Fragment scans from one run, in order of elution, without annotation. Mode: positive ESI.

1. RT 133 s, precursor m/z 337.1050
mz | relative abundance
:--- | :---
101.9509 | 43
119.9609 | 18
137.9730 | 8
155.9818 | 7
179.9648 | 37
197.9755 | 81
215.9862 | 100
216.9827 | 5
257.9753 | 7
337.1071 | 6

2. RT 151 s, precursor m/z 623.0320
mz | relative abundance
:--- | :---
393.9707 | 14
413.9763 | 12
415.9725 | 11
455.9879 | 16
475.9938 | 17
477.9889 | 31
540.0063 | 77
541.0106 | 9
558.0169 | 28
623.0322 | 100

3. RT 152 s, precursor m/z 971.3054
mz | relative abundance
:--- | :---
287.0562 | 100
288.0595 | 20
289.0622 | 2
377.1482 | 3
399.1275 | 6
449.1079 | 6
595.1663 | 78
596.1697 | 28
597.1718 | 6

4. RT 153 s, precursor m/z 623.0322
mz | relative abundance
:--- | :---
317.0665 | 10
393.9722 | 17
413.9773 | 11
415.9735 | 12
455.9887 | 13
475.9931 | 17
477.9899 | 30
540.0067 | 74
558.0165 | 28
623.0327 | 100

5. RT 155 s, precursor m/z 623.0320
mz | relative abundance
:--- | :---
393.9713 | 15
413.9792 | 11
415.9726 | 11
455.9875 | 16
475.9946 | 18
477.9905 | 34
540.0065 | 87
541.0108 | 9
558.0160 | 28
623.0323 | 100

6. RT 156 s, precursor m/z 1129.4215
mz | relative abundance
:--- | :---
377.1471 | 100
378.1499 | 17
379.1533 | 2
399.1291 | 27
400.1341 | 4

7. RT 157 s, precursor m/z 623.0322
mz | relative abundance
:--- | :---
331.9543 | 10
393.9706 | 15
413.9769 | 11
415.9724 | 12
455.9881 | 15
475.9956 | 16
477.9900 | 30
540.0068 | 80
558.0175 | 30
623.0333 | 100

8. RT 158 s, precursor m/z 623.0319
mz | relative abundance
:--- | :---
393.9713 | 18
413.9770 | 14
415.9737 | 13
455.9900 | 15
475.9934 | 21
477.9905 | 32
540.0062 | 85
541.0110 | 10
558.0175 | 29
623.0325 | 100

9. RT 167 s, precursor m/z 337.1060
mz | relative abundance
:--- | :---
101.9516 | 26
119.9621 | 16
137.9740 | 12
155.9835 | 10
177.0548 | 7
179.9657 | 32
197.9754 | 75
199.9752 | 7
215.9869 | 100
217.9808 | 8

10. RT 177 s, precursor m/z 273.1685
mz | relative abundance
:--- | :---
79.0235 | 7
134.9198 | 9
150.9547 | 10
152.9321 | 10
157.0130 | 10
166.9971 | 8
172.9911 | 5
185.0053 | 12
195.0903 | 7
273.1681 | 100

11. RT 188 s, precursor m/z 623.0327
mz | relative abundance
:--- | :---
393.9715 | 16
413.9777 | 13
415.9710 | 9
455.9877 | 14
475.9934 | 19
477.9894 | 30
540.0060 | 75
541.0103 | 8
558.0166 | 26
623.0325 | 100

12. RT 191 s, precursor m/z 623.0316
mz | relative abundance
:--- | :---
331.9547 | 8
393.9709 | 15
413.9772 | 10
415.9741 | 10
455.9864 | 15
475.9940 | 17
477.9893 | 31
540.0067 | 73
558.0176 | 27
623.0317 | 100

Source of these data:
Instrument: impact HD
Run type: standard
Material: mixture of 33 dietary reference standards
Study: Mixture of 33 substrates commonly found in diet - Stability test
